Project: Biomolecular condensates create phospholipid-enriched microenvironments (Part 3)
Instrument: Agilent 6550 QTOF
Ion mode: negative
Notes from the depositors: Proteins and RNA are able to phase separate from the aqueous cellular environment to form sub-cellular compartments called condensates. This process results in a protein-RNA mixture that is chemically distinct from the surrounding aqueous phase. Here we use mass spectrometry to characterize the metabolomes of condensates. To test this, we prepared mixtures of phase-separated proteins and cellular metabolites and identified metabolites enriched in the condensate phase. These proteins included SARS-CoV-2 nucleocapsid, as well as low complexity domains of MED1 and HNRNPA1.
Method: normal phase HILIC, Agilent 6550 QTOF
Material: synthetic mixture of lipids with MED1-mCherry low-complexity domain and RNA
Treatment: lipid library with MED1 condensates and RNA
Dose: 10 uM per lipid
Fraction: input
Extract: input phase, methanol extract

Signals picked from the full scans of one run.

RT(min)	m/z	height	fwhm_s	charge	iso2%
17.44	96.977	2.8e4	63	-	-
17.44	462.968	7.7e3	25	-	-
17.46	156.946	7.8e3	33	-	-
17.46	306.962	6.3e3	26	-	-
17.46	263.165	5.3e3	18	-	-
17.46	252.096	4.3e3	12	-	-
17.48	276.991	7.7e3	28	-	-
17.48	185.155	5.3e3	18	-	-
17.49	90.986	1.6e4	130	-	-
17.49	297.279	5.5e3	21	-	-
17.51	328.084	7.8e3	44	-	-
17.52	311.171	6.6e3	9	-	-
17.54	197.081	6.1e3	22	-	-
17.56	132.924	7.7e3	36	-	-
17.56	137.027	7.2e3	38	-	-
17.56	425.999	6.5e3	27	-	-
17.56	250.148	6.0e3	24	-	-
17.57	120.960	7.2e3	36	-	-
17.57	227.040	6.6e3	38	-	-
17.59	625.970	8.0e3	25	-	-
17.61	202.988	9.7e3	47	-	-
17.66	543.967	1.4e4	46	-	-
17.69	199.134	9.1e3	38	-	-
17.71	215.005	7.4e3	35	-	-
17.76	237.147	6.6e3	36	-	-
17.84	240.132	1.1e4	118	-	-
17.86	168.989	1.3e4	10	-	-
17.86	181.087	7.8e3	44	-	-
17.86	283.154	7.6e3	42	-	-
17.87	199.134	8.1e3	6	-	-
17.96	390.036	2.3e4	100	-	-
17.96	268.978	1.0e4	109	-	-
17.96	513.068	8.9e3	50	-	-
17.97	127.001	3.1e4	98	-	-
17.99	253.144	2.8e4	141	-	-
17.99	263.012	2.5e4	70	-	-
17.99	225.143	1.3e4	124	-	-
17.99	258.988	1.2e4	107	-	-
17.99	181.087	7.5e3	4	-	-
18.00	655.420	1.5e4	66	-	-
18.00	603.038	1.5e4	62	-	-
18.00	249.149	1.2e4	112	-	-
18.02	113.022	4.5e4	113	-	-
18.02	213.038	2.1e4	117	-	-
18.02	522.951	1.1e4	65	-	-
18.02	405.187	7.9e3	39	-	-
18.04	168.989	1.1e4	15	-	-
18.05	521.035	3.2e4	68	-	-
18.05	504.996	1.4e4	60	-	-
18.05	219.103	8.9e3	118	-	-
18.07	181.009	2.9e4	76	-	-
18.07	345.013	2.9e4	48	-	-
18.07	336.050	2.0e4	133	-	-
18.07	307.027	1.3e4	62	-	-
18.07	633.035	1.2e4	37	-	-
18.07	440.035	1.1e4	81	-	-
18.07	685.040	1.0e4	47	-	-
18.07	418.967	1.0e4	91	-	-
18.07	195.139	1.0e4	117	-	-
18.07	252.133	8.3e3	112	-	-
18.07	604.956	7.8e3	8	-	-
18.09	422.993	1.7e4	68	-	-
18.09	83.011	1.1e4	93	-	-
18.10	340.991	2.3e4	81	-	-
18.10	225.024	1.0e4	80	-	-
18.12	61.018	2.0e4	132	-	-
18.12	195.025	1.8e4	82	-	-
18.12	427.017	1.2e4	61	-	-
18.12	190.999	1.1e4	116	-	-
18.12	389.030	7.2e3	9	-	-
18.14	551.032	3.2e4	46	-	-
18.15	277.028	1.4e4	66	-	-
18.15	395.243	8.9e3	73	-	-
18.17	306.026	4.5e4	66	-	-
18.17	388.030	2.8e4	59	-	-
18.19	224.023	4.5e4	76	-	-
18.19	236.141	2.1e4	133	-	-
18.19	405.187	8.2e3	48	-	-
18.20	349.063	3.5e4	154	-	-
18.20	359.034	9.0e3	42	-	-
18.22	44.997	2.2e4	129	-	-
18.24	440.948	1.5e4	74	-	-
18.25	358.945	2.3e4	92	-	-
18.25	265.109	1.5e4	117	-	-
18.29	305.134	2.4e4	24	-	-
18.29	418.912	9.4e3	110	-	-
18.29	604.955	7.5e3	7	-	-
18.30	391.173	2.0e4	118	-	-
18.30	431.065	1.5e4	93	-	-
18.30	265.144	1.5e4	131	-	-
18.30	323.149	7.2e3	14	-	-
18.32	251.129	3.8e4	211	-	-
18.32	358.032	1.2e4	120	-	-
18.32	359.033	7.8e3	12	-	-
18.34	183.064	1.3e4	117	-	-
18.34	181.087	8.1e3	56	-	-
18.37	336.964	1.8e4	106	-	-
18.39	375.178	7.5e3	48	-	-
18.42	113.993	9.9e3	116	-	-
18.43	254.961	4.1e4	153	-	-
18.48	1034.991	3.6e4	184	-	-
18.54	280.962	7.2e3	9	-	-
18.58	143.108	8.4e3	40	-	-
18.58	194.090	7.0e3	41	-	-
18.60	168.989	1.3e4	18	-	-
18.60	369.192	6.2e3	34	-	-
18.68	241.217	1.3e4	124	-	-
18.72	137.027	7.6e3	36	-	-
18.72	167.071	6.5e3	34	-	-
18.77	179.071	5.9e3	26	-	-
18.78	110.994	1.5e4	126	-	-
18.78	337.235	5.0e3	14	-	-
18.80	294.981	7.2e3	40	-	-
18.80	261.010	5.6e3	16	-	-
18.82	251.093	2.8e4	51	-	-
18.82	142.996	6.8e3	25	-	-
18.82	185.155	6.1e3	22	-	-
18.82	250.149	5.6e3	25	-	-
18.83	234.158	3.1e4	200	-	-
18.83	327.947	6.8e3	12	-	-
18.83	151.077	6.2e3	17	-	-
18.83	300.967	5.1e3	5	-	-
18.85	157.001	2.0e4	139	-	-
18.85	368.963	9.4e3	18	-	-
18.85	182.965	5.5e3	5	-	-
18.86	315.930	8.1e3	28	-	-
18.86	157.087	6.9e3	24	-	-
18.86	272.991	5.7e3	9	-	-
18.88	227.129	1.1e4	124	-	-
18.88	376.986	5.2e3	18	-	-
18.88	183.003	5.1e3	19	-	-
18.88	209.004	4.6e3	11	-	-
18.90	68.996	2.4e4	136	-	-
18.90	391.908	7.2e3	14	-	-
18.91	314.928	3.0e4	100	-	-
18.91	313.931	2.7e4	19	-	-
18.91	194.989	1.5e4	125	-	-
18.91	162.983	1.5e4	75	-	-
18.91	396.930	1.5e4	115	-	-
18.91	354.945	1.4e4	20	-	-
18.91	118.993	9.6e3	40	-	-
18.91	138.020	5.0e3	12	-	-
18.93	227.202	1.7e4	132	-	-
18.93	415.109	8.7e3	22	-	-
18.93	254.908	6.1e3	22	-	-
18.95	131.035	3.6e4	173	-	-
18.95	286.912	2.2e4	19	-	-
18.95	144.993	1.5e4	36	-	-
18.95	255.161	1.2e4	48	-	-
18.95	360.046	6.0e3	12	-	-
18.96	276.969	3.7e4	20	1	-
18.96	129.056	1.5e4	44	-	-
18.96	283.154	8.2e3	53	-	-
18.96	249.972	5.8e3	22	-	-
18.96	373.063	5.8e3	17	-	-
18.96	280.960	5.4e3	17	-	-
18.98	235.953	2.4e4	21	-	-
18.98	244.984	2.1e4	135	-	-
18.98	269.139	2.1e4	137	-	-
18.98	211.134	1.9e4	135	-	-
18.98	119.035	1.7e4	131	-	-
18.98	288.909	1.1e4	20	-	-
18.98	100.934	8.9e3	29	-	-
18.98	72.993	7.6e3	22	-	-
18.98	340.925	7.0e3	35	-	-
18.98	545.117	6.8e3	16	-	-
18.98	437.023	6.6e3	19	-	-
18.98	324.919	6.3e3	20	-	-
18.98	352.858	5.9e3	19	-	-
18.98	178.997	5.6e3	11	-	-
18.98	364.891	5.6e3	14	-	-
18.98	297.279	5.5e3	23	-	-
19.00	187.974	4.4e4	152	-	-
19.00	359.046	2.7e4	25	-	-
19.00	242.148	2.2e4	139	-	-
19.00	561.112	1.7e4	19	1	-
19.00	73.029	1.6e4	29	-	-
19.00	199.170	1.4e4	127	-	-
19.00	199.133	9.8e3	68	-	-
19.00	197.155	9.6e3	39	-	-
19.00	278.184	7.9e3	36	-	-
19.00	159.066	7.3e3	24	-	-
19.00	224.948	6.5e3	12	-	-
19.00	211.973	6.2e3	18	-	-
19.00	395.243	5.8e3	24	-	-
19.00	225.021	5.2e3	10	-	-
19.00	276.169	5.1e3	14	-	-
19.00	543.102	4.6e3	5	-	-
19.00	225.079	4.5e3	10	-	-
19.01	168.964	4.2e4	158	-	-
19.01	467.140	3.9e4	20	1	16
19.01	497.151	3.6e4	29	1	-
19.01	293.891	1.2e4	27	-	-
19.01	75.009	7.9e3	17	-	-
19.01	227.040	6.6e3	31	-	-
19.01	211.097	6.3e3	22	-	-
19.01	267.123	5.4e3	6	-	-
19.01	365.236	5.1e3	12	-	-
19.01	575.128	5.0e3	9	-	-
19.03	210.932	3.0e4	20	-	-
19.03	246.994	2.5e4	135	-	-
19.03	267.086	1.4e4	123	-	-
19.03	481.156	1.3e4	23	1	-
19.03	195.066	1.1e4	120	-	-
19.03	294.890	1.0e4	25	-	-
19.03	183.033	7.1e3	44	-	-
19.03	249.185	7.0e3	25	-	-
19.03	358.994	6.7e3	24	-	-
19.03	284.268	6.4e3	27	-	-
19.03	115.076	6.3e3	27	-	-
19.03	347.066	6.1e3	10	-	-
19.03	255.124	5.2e3	14	-	-
19.05	188.973	4.3e4	162	-	-
19.05	109.997	1.4e4	127	-	-
19.05	222.956	1.4e4	11	-	-
19.05	209.934	8.6e3	18	-	-
19.05	237.147	7.6e3	48	-	-
19.05	197.081	7.3e3	30	-	-
19.05	197.959	6.7e3	19	-	-
19.05	379.251	6.3e3	19	-	-
19.05	272.885	6.2e3	13	-	-
19.05	300.967	5.7e3	11	-	-
19.05	42.002	5.2e3	19	-	-
19.05	252.096	4.7e3	7	-	-
19.05	192.991	4.2e3	9	-	-
19.06	207.139	3.6e4	253	-	-
19.06	220.991	1.6e4	131	-	-
19.06	170.082	1.4e4	19	-	-
19.06	199.098	1.3e4	54	-	-
19.06	155.948	1.1e4	49	-	-
19.06	202.989	1.1e4	55	-	-
19.06	120.976	9.4e3	43	-	-
19.06	130.994	8.7e3	31	-	-
19.06	327.180	8.5e3	24	-	-
19.06	374.894	8.5e3	27	-	-
19.06	302.930	8.0e3	18	-	-
19.06	279.160	6.5e3	20	-	-
19.06	308.998	5.9e3	16	-	-
19.06	263.165	5.8e3	17	-	-
19.08	156.003	3.0e4	478	-	-
19.08	234.922	2.1e4	51	-	-
19.08	370.868	1.9e4	40	1	-
19.08	136.992	1.9e4	141	-	-
19.08	325.169	1.8e4	29	-	-
19.08	168.989	1.7e4	31	-	-
19.08	367.212	1.3e4	127	-	-
19.08	152.007	1.2e4	56	-	-
19.08	265.180	9.3e3	41	-	-
19.08	312.900	8.7e3	25	-	-
19.08	235.005	6.9e3	26	-	-
19.08	154.062	6.5e3	16	-	-
19.08	105.017	5.8e3	16	-	-
19.08	345.147	5.4e3	5	-	-
19.08	281.174	4.9e3	16	-	-
19.10	127.077	3.3e4	44	-	-
19.10	116.928	3.0e4	30	-	-
19.10	95.980	1.6e4	128	-	-
19.10	257.139	1.4e4	27	-	-
19.10	201.990	1.3e4	124	-	-
19.10	277.145	9.5e3	24	-	-
19.10	129.019	7.9e3	23	-	-
19.10	132.924	7.3e3	34	-	-
19.10	269.102	6.9e3	15	-	-
19.10	134.992	5.9e3	22	-	-
19.10	493.078	5.4e3	7	-	-
19.11	227.092	1.5e4	21	-	-
19.11	269.248	1.3e4	127	-	-
19.11	414.885	8.6e3	27	-	-
19.11	351.220	8.0e3	28	-	-
19.11	737.047	7.5e3	31	-	-
19.11	236.106	7.5e3	16	-	-
19.11	316.938	7.2e3	14	-	-
19.11	34.968	7.0e3	17	-	-
19.11	139.995	6.9e3	22	-	-
19.11	209.154	6.4e3	17	-	-
19.11	430.835	6.3e3	19	-	-
19.11	341.096	5.2e3	15	-	-
19.13	453.998	2.8e4	48	1	-
19.13	237.113	2.6e4	47	-	-
19.13	281.103	2.0e4	136	-	-
19.13	174.041	9.9e3	14	-	-
19.13	156.946	8.7e3	35	-	-
19.15	314.068	3.6e4	188	-	-
19.15	153.056	1.9e4	37	-	-
19.15	42.999	1.8e4	139	-	-
19.15	231.175	1.2e4	32	-	-
19.16	294.179	3.9e4	68	1	-
19.16	324.189	1.6e4	58	-	-
19.16	468.014	1.4e4	18	-	-
19.16	295.156	1.2e4	42	-	-
19.16	339.182	1.1e4	34	-	-
19.18	419.174	1.9e4	35	-	-
19.18	311.176	1.7e4	26	-	-
19.18	980.016	1.1e4	125	-	-
19.20	342.000	3.7e4	83	-	-
19.20	272.088	1.2e4	15	-	-
19.21	275.165	2.0e4	140	-	-
19.23	346.000	1.5e4	18	-	-
19.25	340.000	3.2e4	49	-	-
19.28	307.191	2.9e4	79	-	-
19.30	320.118	3.3e4	50	-	-
19.33	88.988	1.7e4	16	-	-
19.44	261.073	2.4e4	39	-	-
19.51	215.067	2.2e4	31	-	-
19.53	286.952	2.0e4	52	-	-
19.56	145.540	4.3e4	136	-	-
19.64	308.107	2.2e4	34	-	-
19.69	307.191	2.6e4	6	-	-
19.84	453.998	2.1e4	6	-	-
19.87	289.273	3.6e4	14	-	-
20.19	288.950	3.0e4	148	-	-
20.35	290.948	2.5e4	19	-	-
20.37	271.940	2.2e4	10	-	-
20.44	369.060	3.0e4	115	-	-
20.47	255.233	2.2e4	10	-	-
20.47	453.998	2.2e4	8	-	-
20.49	351.050	3.6e4	161	-	-
20.54	251.129	2.2e4	13	-	-
20.55	123.013	2.3e4	14	-	-
20.62	289.272	3.9e4	7	-	-
20.97	473.034	2.6e4	62	-	-
21.10	76.970	2.2e4	26	-	-
21.13	356.006	2.8e4	93	-	-
21.18	232.979	2.2e4	22	-	-
21.21	251.129	2.1e4	10	-	-
21.50	294.179	2.2e4	9	-	-
21.53	123.012	2.2e4	115	-	-
21.56	307.191	2.0e4	8	-	-
21.71	293.891	2.0e4	7	-	-
21.74	76.970	2.2e4	113	-	-
21.79	307.191	2.0e4	6	-	-
22.01	345.999	3.8e4	200	-	-
22.01	473.034	1.8e4	14	-	-
22.06	168.965	1.8e4	9	-	-
22.09	288.950	1.8e4	10	-	-
22.41	366.927	1.6e4	5	-	-
22.55	157.001	1.7e4	32	-	-
22.57	274.076	1.4e4	17	-	-
22.57	226.987	1.4e4	19	-	-
22.60	303.181	1.5e4	9	-	-
22.62	137.992	1.5e4	18	-	-
22.70	293.891	2.3e4	98	-	-
22.74	289.951	1.4e4	13	-	-
22.74	667.831	1.4e4	12	-	-
22.74	277.932	1.2e4	9	-	-
22.75	648.822	2.1e4	58	-	-
22.79	273.937	3.4e4	167	-	-
22.79	187.974	1.8e4	64	-	-
22.80	363.933	2.3e4	85	-	-
22.80	455.889	1.7e4	30	-	-
22.82	290.948	3.9e4	206	-	-
22.82	285.959	1.4e4	8	-	-
22.84	168.965	1.9e4	61	-	-
22.84	366.928	1.7e4	40	-	-
22.85	454.888	4.2e4	166	-	-
22.85	589.853	4.0e4	124	-	-
22.85	234.923	3.5e4	202	-	-
22.85	294.890	1.8e4	52	-	-
22.85	690.833	1.8e4	38	-	-
22.87	453.998	3.3e4	192	-	-
22.87	693.828	2.2e4	55	-	-
22.87	500.887	1.7e4	38	-	-
22.89	362.895	3.6e4	133	-	-
22.89	691.830	3.4e4	104	-	-
22.89	795.804	1.8e4	38	-	-
22.90	562.857	4.1e4	140	1	-
22.90	666.831	2.7e4	83	-	-
22.90	247.940	2.1e4	64	-	-
22.90	487.877	1.8e4	36	-	-
22.90	353.910	1.4e4	24	-	-
22.92	692.828	3.7e4	118	-	-
22.92	561.860	2.8e4	93	-	-
22.93	665.834	2.3e4	64	-	-
22.95	286.954	4.4e4	232	-	-
22.95	233.925	4.1e4	254	-	-
22.95	198.955	3.4e4	373	-	-
22.95	442.871	3.0e4	110	-	-
22.95	590.852	2.6e4	79	-	-
22.95	647.825	1.8e4	43	-	-
22.97	482.886	3.7e4	121	-	-
22.97	586.859	2.7e4	83	-	-
22.97	275.935	1.9e4	55	-	-
22.97	136.991	1.6e4	33	-	-
22.97	606.862	1.5e4	8	-	-
22.98	271.940	3.9e4	194	-	-
22.98	212.971	3.6e4	387	-	-
22.98	543.850	3.1e4	110	-	-
22.98	499.894	2.3e4	64	-	-
22.98	453.892	2.0e4	60	-	-
22.98	248.939	1.8e4	42	-	-
23.00	260.956	2.7e4	116	-	-
23.00	232.979	2.4e4	110	-	-
23.00	378.943	1.7e4	40	-	-
23.00	423.916	1.6e4	28	-	-
23.02	408.937	3.9e4	150	-	-
23.02	274.934	2.9e4	125	-	-
23.02	378.913	2.8e4	91	-	-
23.02	383.904	1.6e4	30	-	-
23.02	253.144	1.5e4	30	-	-
23.03	497.898	3.7e4	115	-	-
